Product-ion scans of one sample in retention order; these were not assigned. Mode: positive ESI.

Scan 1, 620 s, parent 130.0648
113.0876 (9)
112.1331 (30)
103.0410 (6)
102.0509 (29)
101.0441 (4)
99.1193 (8)
98.1340 (19)
97.0545 (4)
86.9485 (68)
85.9950 (11)
84.9834 (11)
84.0584 (60)
74.0765 (100)
58.0420 (6)

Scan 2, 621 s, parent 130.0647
116.0710 (4)
113.1203 (10)
112.0480 (20)
103.1045 (6)
101.0913 (5)
100.0934 (4)
99.1209 (9)
98.1078 (15)
88.1032 (6)
86.9616 (67)
86.1090 (20)
85.0060 (14)
74.0288 (100)

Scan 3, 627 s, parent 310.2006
293.3197 (4)
292.2362 (4)
278.2564 (24)
277.2501 (26)
251.1780 (100)
167.1240 (11)
157.0633 (3)
149.0733 (36)
144.1827 (3)
131.1227 (8)
121.1397 (51)
107.1367 (4)
93.1098 (15)
91.0778 (5)

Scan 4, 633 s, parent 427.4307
413.3593 (51)
410.2539 (2)
409.3264 (9)
408.6737 (2)
394.7856 (100)
393.4309 (5)
381.3384 (6)
371.4514 (2)
357.4042 (37)
353.4034 (4)
338.3794 (9)
315.1544 (2)
271.1105 (5)

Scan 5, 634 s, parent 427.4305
413.3962 (7)
396.0749 (3)
395.4706 (100)
394.8311 (15)
357.4296 (6)

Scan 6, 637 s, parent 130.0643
114.9800 (4)
103.1357 (9)
100.1170 (3)
99.0751 (12)
97.1161 (2)
91.1102 (4)
88.0945 (13)
86.9997 (85)
86.0978 (21)
85.0969 (13)
84.0864 (100)
74.0821 (37)
57.0805 (4)
56.0510 (2)

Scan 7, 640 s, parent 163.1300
150.1404 (2)
149.1406 (11)
145.1003 (6)
135.0663 (21)
134.0023 (15)
133.0667 (100)
131.9341 (11)
130.9609 (20)
121.1250 (4)
119.1175 (2)
107.0699 (22)
101.1144 (3)

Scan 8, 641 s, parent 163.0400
149.1485 (8)
135.0223 (21)
134.0894 (10)
133.0651 (100)
132.0370 (2)
131.0277 (23)
107.0983 (17)
89.1023 (5)

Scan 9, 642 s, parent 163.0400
149.0830 (11)
145.1681 (7)
135.1466 (23)
134.0829 (9)
133.0672 (100)
132.0856 (4)
131.0106 (23)
107.0869 (19)

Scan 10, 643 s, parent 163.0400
149.0053 (8)
145.1666 (6)
135.0077 (22)
134.0085 (13)
133.0248 (100)
132.1438 (4)
130.9716 (28)
121.0673 (5)
107.0692 (19)

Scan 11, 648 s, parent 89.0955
79.0218 (7)
75.0910 (35)
72.0185 (100)
66.0452 (17)
62.0646 (19)
59.0601 (99)

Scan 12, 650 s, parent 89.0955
79.0211 (6)
75.0369 (12)
72.0669 (30)
71.0671 (89)
62.0684 (13)
59.0709 (70)
57.0392 (100)
55.0105 (12)

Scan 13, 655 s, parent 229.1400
212.0873 (5)
211.1292 (100)
202.1444 (3)
201.1317 (9)
197.1035 (10)
194.1066 (3)
193.1237 (12)
187.0949 (18)
185.0053 (3)
147.0450 (41)
141.1694 (4)
129.0600 (30)
111.0861 (6)
88.0921 (5)

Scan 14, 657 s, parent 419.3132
402.3121 (3)
401.4235 (23)
391.3001 (5)
387.2634 (4)
375.3763 (4)
374.3027 (3)
373.3281 (3)
313.3767 (5)
293.2228 (39)
275.1639 (100)
266.1628 (7)
167.0071 (3)
149.0287 (20)
127.1304 (41)

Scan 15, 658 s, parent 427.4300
413.4291 (8)
410.2762 (2)
409.3612 (6)
396.0898 (2)
395.4749 (100)
394.8416 (17)
357.4355 (5)
338.7258 (3)

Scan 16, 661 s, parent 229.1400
214.2000 (7)
212.1988 (5)
211.1413 (100)
201.1605 (10)
197.1962 (14)
193.2239 (11)
187.1895 (14)
186.1718 (5)
183.0423 (6)
173.1806 (5)
147.0856 (50)
141.1637 (6)
129.0618 (39)
111.1420 (7)

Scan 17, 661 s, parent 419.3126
402.3883 (7)
401.3924 (33)
400.6971 (6)
391.2957 (14)
387.4389 (4)
375.3343 (5)
374.3280 (5)
357.4387 (3)
318.3705 (5)
306.2755 (3)
293.2271 (36)
275.1680 (100)
149.0488 (18)
127.1359 (40)

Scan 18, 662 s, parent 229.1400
214.1075 (5)
212.1682 (6)
211.0742 (100)
201.0591 (10)
197.0378 (10)
193.1309 (16)
187.0677 (18)
186.1837 (4)
183.1638 (5)
173.1133 (4)
147.0240 (47)
141.1795 (4)
129.0250 (30)
111.1234 (7)

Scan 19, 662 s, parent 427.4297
413.3763 (7)
409.3581 (6)
396.0272 (3)
395.4076 (100)
357.3933 (5)
339.3834 (48)

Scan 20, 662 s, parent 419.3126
410.1792 (4)
402.3776 (8)
401.3674 (25)
400.4503 (8)
391.3304 (13)
387.3301 (5)
375.2602 (5)
374.2752 (3)
293.2328 (47)
275.1435 (100)
266.1696 (3)
208.2096 (4)
149.0014 (22)
127.1551 (47)

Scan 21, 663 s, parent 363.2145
345.2964 (62)
327.2773 (100)
315.2634 (8)
309.2650 (60)
297.2517 (21)
291.2244 (18)
285.2635 (6)
281.2401 (17)
279.2055 (8)
269.2373 (15)
267.2079 (27)
251.1855 (7)
241.1881 (9)
121.0586 (10)

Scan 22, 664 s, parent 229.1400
214.2524 (4)
212.0933 (6)
211.1374 (100)
201.0865 (7)
197.2164 (9)
194.2271 (4)
193.0945 (17)
187.1063 (14)
183.1438 (5)
173.2119 (4)
147.0597 (35)
141.1408 (5)
129.0704 (33)
111.1192 (5)

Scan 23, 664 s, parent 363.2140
363.2172 (10)
345.3438 (59)
327.2940 (100)
309.2928 (58)
297.2874 (21)
291.2737 (17)
281.2268 (17)
279.2743 (7)
269.2777 (12)
267.2468 (27)
251.1604 (9)
249.2573 (8)
241.2136 (7)
121.1410 (10)

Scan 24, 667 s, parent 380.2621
362.3036 (2)
336.2398 (2)
280.1910 (23)
279.1971 (16)
210.0547 (100)
209.0640 (20)
181.0270 (10)
167.0212 (19)
153.0284 (5)
139.0351 (7)
135.0256 (2)
121.0088 (2)

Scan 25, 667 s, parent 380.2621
362.3400 (2)
336.3535 (2)
280.2110 (20)
279.2440 (15)
210.0620 (100)
209.1011 (20)
181.0371 (10)
167.0574 (17)
153.0379 (5)
139.0271 (6)
135.0410 (2)
121.0119 (3)

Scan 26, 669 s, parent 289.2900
107.0806 (8)
106.1177 (100)
88.1121 (27)

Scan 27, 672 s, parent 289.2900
271.3323 (7)
270.5840 (100)
244.3478 (4)
106.1439 (17)
102.1632 (5)
88.1567 (8)

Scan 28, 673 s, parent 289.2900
271.3406 (100)
245.2886 (5)
107.1064 (12)
106.1382 (93)
89.1189 (4)
88.0959 (41)

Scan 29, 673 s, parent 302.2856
285.2614 (26)
246.2923 (18)
228.2468 (9)
220.2359 (4)
219.1572 (4)
202.1503 (35)
201.1846 (100)
183.1705 (22)
173.1730 (13)
159.1544 (3)
155.1845 (5)
141.1641 (4)
132.1360 (40)
131.1548 (5)

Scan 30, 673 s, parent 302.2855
285.2551 (19)
246.2867 (19)
228.2137 (9)
220.2097 (4)
202.1481 (42)
201.1733 (100)
183.1853 (23)
173.1476 (14)
158.1551 (4)
155.1261 (5)
132.1203 (40)
131.1385 (7)
104.0923 (14)
103.1021 (4)

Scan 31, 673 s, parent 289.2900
274.1435 (5)
261.1822 (4)
259.1567 (3)
258.2989 (2)
257.2605 (8)
246.2255 (2)
242.9465 (14)
233.2642 (7)
225.2878 (2)
202.2186 (15)
188.0925 (7)
107.1309 (100)
90.0975 (3)

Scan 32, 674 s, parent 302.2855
285.2780 (11)
246.2547 (18)
220.1980 (5)
202.1504 (42)
201.1476 (100)
183.1532 (23)
176.1712 (6)
173.1589 (12)
158.1512 (7)
150.1279 (5)
132.1265 (54)
131.1523 (13)
104.1040 (17)
103.1096 (6)

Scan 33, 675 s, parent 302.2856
285.2944 (7)
246.2892 (16)
228.2600 (11)
202.1828 (41)
201.1997 (100)
183.1791 (20)
176.1816 (8)
173.1794 (12)
158.1785 (10)
150.1587 (6)
132.1199 (74)
131.1424 (19)
104.1221 (24)
103.1079 (10)

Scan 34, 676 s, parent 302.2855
285.2661 (7)
246.2689 (18)
228.1943 (8)
202.1431 (39)
201.1671 (100)
183.1393 (21)
176.1468 (10)
173.1620 (11)
158.1540 (15)
150.1772 (7)
132.0956 (90)
131.1107 (23)
104.0913 (31)
103.0954 (12)

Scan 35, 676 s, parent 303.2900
246.2500 (13)
228.2350 (6)
202.1322 (44)
201.1565 (70)
183.1140 (16)
176.1662 (12)
173.1430 (9)
158.1861 (17)
150.1015 (8)
133.0951 (10)
132.1152 (100)
131.1524 (27)
104.1267 (36)
103.1291 (15)

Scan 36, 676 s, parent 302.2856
285.2552 (8)
246.2513 (17)
228.2139 (9)
202.1285 (45)
201.1371 (100)
183.1721 (21)
176.1253 (11)
173.0919 (13)
158.1483 (16)
150.1125 (9)
132.1045 (92)
131.1078 (24)
104.0650 (32)
103.1003 (12)

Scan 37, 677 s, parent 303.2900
246.2617 (10)
203.1528 (8)
202.1512 (45)
201.1685 (62)
184.1649 (6)
183.1667 (14)
176.1938 (12)
173.1786 (9)
159.1580 (6)
158.1880 (15)
150.1473 (6)
133.1009 (14)
132.1358 (100)
131.1709 (25)

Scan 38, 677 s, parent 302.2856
285.3199 (6)
246.2596 (20)
228.1934 (8)
220.1463 (5)
202.1255 (43)
201.1259 (95)
183.1231 (19)
176.1397 (12)
173.1250 (14)
158.1111 (15)
132.0775 (100)
131.1066 (25)
104.0760 (33)
103.0706 (14)

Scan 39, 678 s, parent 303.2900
247.3062 (4)
220.2463 (5)
219.2322 (3)
203.1743 (7)
202.2023 (63)
201.2142 (100)
184.2104 (7)
183.2238 (23)
176.2111 (17)
173.2141 (15)
159.2015 (7)
155.2030 (5)
150.1692 (11)
133.1550 (15)

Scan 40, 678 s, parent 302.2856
285.2292 (7)
246.2534 (16)
228.2347 (8)
202.1235 (41)
201.1419 (100)
183.1278 (19)
176.1118 (10)
173.1320 (13)
158.1156 (14)
150.1477 (9)
132.0826 (89)
131.1111 (20)
104.0760 (28)
103.1239 (12)

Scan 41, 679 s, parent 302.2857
285.2644 (7)
228.2540 (10)
202.1839 (45)
201.1942 (100)
183.1727 (19)
176.1775 (12)
173.1377 (11)
158.1841 (15)
155.1465 (6)
150.1122 (8)
132.1369 (93)
131.1551 (23)
104.1325 (32)
103.1104 (11)

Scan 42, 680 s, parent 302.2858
284.3536 (5)
246.2746 (17)
228.2195 (9)
220.2054 (6)
202.1176 (41)
201.1461 (100)
183.1352 (22)
176.1489 (10)
173.1327 (11)
158.1438 (14)
132.1053 (91)
131.1198 (24)
104.0910 (31)
103.0903 (12)

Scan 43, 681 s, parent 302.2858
246.2646 (17)
228.2626 (9)
220.2170 (6)
202.1559 (43)
201.1629 (100)
183.1751 (19)
176.1689 (11)
173.1701 (12)
158.1913 (15)
150.0967 (9)
132.1126 (99)
131.1207 (24)
104.1150 (32)
103.1203 (13)

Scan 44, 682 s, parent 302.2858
284.3085 (5)
246.2689 (15)
228.2111 (9)
202.1601 (40)
201.1478 (91)
183.1260 (20)
176.1498 (11)
173.1052 (13)
158.1505 (14)
150.1140 (9)
132.1116 (100)
131.1097 (27)
104.0955 (33)
103.1143 (14)

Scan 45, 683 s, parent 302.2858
284.3558 (8)
246.2595 (18)
228.2202 (8)
202.1175 (38)
201.1368 (79)
183.1235 (18)
176.1607 (14)
173.1195 (10)
158.1384 (18)
150.0997 (8)
132.0969 (100)
131.1045 (28)
104.0848 (36)
103.1218 (13)

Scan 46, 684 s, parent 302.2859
284.3428 (10)
246.1824 (14)
228.2266 (8)
202.1087 (37)
201.1115 (79)
183.1367 (18)
176.1208 (13)
173.1093 (10)
158.1186 (16)
150.0849 (9)
132.0820 (100)
131.0918 (23)
104.0761 (34)
103.0725 (14)

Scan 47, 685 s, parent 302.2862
258.2713 (7)
246.2608 (19)
228.2424 (9)
202.1736 (39)
201.1660 (89)
183.1324 (19)
176.1624 (12)
173.1490 (12)
158.1658 (16)
150.0938 (10)
132.1170 (100)
131.1193 (26)
104.0886 (33)
103.1286 (14)

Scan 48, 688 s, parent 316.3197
299.3713 (36)
284.2571 (9)
280.3500 (4)
273.2338 (8)
271.2196 (8)
259.3184 (3)
258.2531 (7)
257.2147 (3)
216.1709 (6)
215.2623 (7)
158.1495 (6)
118.1490 (3)
106.1157 (100)
102.1392 (25)

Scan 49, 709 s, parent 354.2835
337.2395 (26)
175.0973 (90)
103.1256 (100)

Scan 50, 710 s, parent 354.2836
337.1487 (26)
175.0792 (93)
163.1409 (2)
103.0805 (100)

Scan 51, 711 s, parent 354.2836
337.4123 (24)
336.7878 (9)
175.1348 (100)

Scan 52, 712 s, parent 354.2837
337.2912 (25)
175.0969 (88)
103.0872 (100)

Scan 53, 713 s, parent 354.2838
337.3243 (26)
175.0797 (86)
103.0855 (100)

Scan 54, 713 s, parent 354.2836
337.2946 (25)
309.2740 (2)
175.1002 (92)
103.1101 (100)

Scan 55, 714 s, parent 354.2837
337.3303 (27)
322.1592 (2)
309.2365 (2)
267.0991 (3)
175.0909 (95)
103.1083 (100)

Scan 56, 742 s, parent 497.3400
479.5851 (63)
478.6808 (100)
185.1265 (3)

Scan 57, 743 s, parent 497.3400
480.1049 (5)
479.3841 (100)
258.1671 (3)
185.0996 (12)

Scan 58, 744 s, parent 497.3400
480.0785 (4)
479.3569 (100)
185.0810 (9)
184.0941 (90)

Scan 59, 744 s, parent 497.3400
479.4214 (25)
478.6824 (100)
185.1004 (2)
184.1416 (23)

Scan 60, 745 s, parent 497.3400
479.4193 (25)
478.6510 (100)
185.0975 (2)
184.1148 (24)

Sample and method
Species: Homo sapiens
Mass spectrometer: LTQ Orbitrap Velos (Thermo Scientific)
Run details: material: maternal plasma
Title: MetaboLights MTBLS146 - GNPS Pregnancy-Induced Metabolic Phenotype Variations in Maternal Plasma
